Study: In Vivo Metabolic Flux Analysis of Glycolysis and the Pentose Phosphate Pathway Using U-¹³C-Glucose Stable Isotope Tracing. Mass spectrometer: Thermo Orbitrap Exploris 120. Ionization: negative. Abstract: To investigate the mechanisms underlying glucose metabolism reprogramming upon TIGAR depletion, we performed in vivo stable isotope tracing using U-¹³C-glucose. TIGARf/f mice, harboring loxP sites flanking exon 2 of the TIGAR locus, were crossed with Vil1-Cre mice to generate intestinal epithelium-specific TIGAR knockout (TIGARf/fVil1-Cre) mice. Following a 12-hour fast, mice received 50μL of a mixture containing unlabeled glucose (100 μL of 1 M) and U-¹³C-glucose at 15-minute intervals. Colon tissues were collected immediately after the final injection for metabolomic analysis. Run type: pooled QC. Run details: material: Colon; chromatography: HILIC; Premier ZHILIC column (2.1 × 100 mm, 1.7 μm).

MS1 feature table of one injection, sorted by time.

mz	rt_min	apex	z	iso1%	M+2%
111.009	4.86	5.5e5	-	-	-
897.172	4.86	4.8e5	1	31	14
682.117	4.86	4.8e5	1	22	-
311.979	4.86	4.5e5	-	-	-
644.160	4.86	4.3e5	1	15	-
136.892	4.86	3.7e5	-	-	-
277.953	4.86	3.4e5	-	-	-
200.057	4.86	2.1e5	-	-	-
202.079	4.86	1.3e6	1	17	-
78.959	4.86	1.1e6	-	-	-
134.895	4.86	1.0e6	-	-	-
89.024	4.86	8.9e5	-	-	-
165.040	4.86	7.7e5	-	-	-
203.087	4.86	7.6e5	-	-	-
243.027	4.86	5.3e5	-	-	-
175.025	4.86	4.7e5	-	-	-
171.006	4.86	3.5e5	-	-	-
133.014	4.86	2.5e5	-	-	-
78.958	4.86	2.2e5	-	-	-
87.009	4.87	8.7e5	-	-	-
919.154	4.87	7.1e5	-	-	-
201.071	4.87	4.6e5	1	11	21
245.114	4.87	2.4e5	-	-	-
720.072	4.87	2.2e5	-	-	-
904.184	4.87	2.1e5	1	33	-
688.124	4.87	1.6e6	1	21	5
230.997	4.87	1.4e6	-	-	-
941.136	4.87	5.1e5	-	-	-
925.162	4.87	4.6e5	-	-	-
957.110	4.87	2.0e5	-	-	-
625.257	4.88	1.2e6	1	27	8
112.052	4.88	4.8e5	-	-	-
128.035	4.88	2.1e5	-	-	-
239.115	4.88	7.3e5	1	14	-
887.292	4.88	5.5e5	1	43	-
549.064	4.88	3.2e5	-	-	-
759.244	4.88	2.2e5	1	34	-
230.997	4.89	1.9e6	1	7	4
299.026	4.89	9.4e5	-	-	-
101.024	4.89	5.7e5	-	-	-
272.007	4.89	3.0e5	-	-	-
154.947	4.89	4.1e5	-	-	-
525.158	4.89	3.1e5	1	23	-
597.191	4.89	2.8e5	1	30	-
735.231	4.90	2.1e5	-	-	-
672.236	4.90	4.4e5	1	33	-
131.035	4.90	3.9e5	-	-	-
117.929	4.90	2.9e5	-	-	-
146.966	4.90	2.8e5	-	-	-
116.035	4.90	2.7e5	-	-	-
310.102	4.91	8.9e5	1	14	-
445.131	4.91	4.2e5	1	17	-
407.096	4.91	2.5e5	-	-	-
418.112	4.91	2.4e5	1	13	29
382.135	4.91	2.3e5	1	19	-
326.076	4.91	3.8e5	1	12	7
392.105	4.91	2.6e5	1	15	-
303.033	4.92	3.5e5	1	9	7
116.035	4.93	3.7e5	-	-	-
236.078	4.93	3.5e5	1	9	-
325.015	4.93	3.1e5	1	12	11
117.929	4.93	3.0e5	-	-	-
101.024	4.93	3.5e5	-	-	-
165.040	4.94	3.9e5	-	-	-
141.017	4.96	1.4e6	-	-	-
116.972	4.96	2.3e5	-	-	-
196.994	4.96	2.2e5	-	-	-
272.883	4.97	5.5e5	-	-	-
146.966	4.97	4.5e5	-	-	-
232.925	4.97	2.1e5	-	-	-
154.947	4.98	6.6e5	-	-	-
141.017	4.98	1.3e6	-	-	-
172.958	4.98	4.6e5	-	-	-
87.009	4.99	4.3e5	-	-	-
129.019	4.99	7.2e5	-	-	-
117.929	5.00	3.3e5	-	-	-
87.009	5.00	6.7e5	1	5	-
611.242	5.01	6.2e5	1	25	6
154.062	5.01	2.2e5	-	-	-
195.906	5.01	4.3e5	-	-	-
432.044	5.01	2.3e5	1	12	-
448.017	5.01	2.1e5	-	-	-
134.895	5.02	1.5e6	-	-	-
321.130	5.02	6.5e5	-	-	-
350.040	5.02	6.3e5	-	-	-
366.014	5.02	5.8e5	-	-	-
686.099	5.02	5.2e5	1	25	-
175.025	5.02	3.3e5	-	-	-
143.046	5.02	2.6e5	-	-	-
344.032	5.02	1.3e6	-	-	-
334.072	5.02	6.3e5	-	-	-
136.892	5.02	5.8e5	-	-	-
177.034	5.02	4.8e5	-	-	-
695.080	5.02	4.4e5	1	22	-
679.106	5.02	3.7e5	-	-	-
702.073	5.02	2.5e5	1	20	-
245.114	5.02	2.0e5	-	-	-
195.051	5.03	1.7e6	-	-	-
657.124	5.03	1.1e6	1	24	9
673.099	5.03	8.0e5	1	25	-
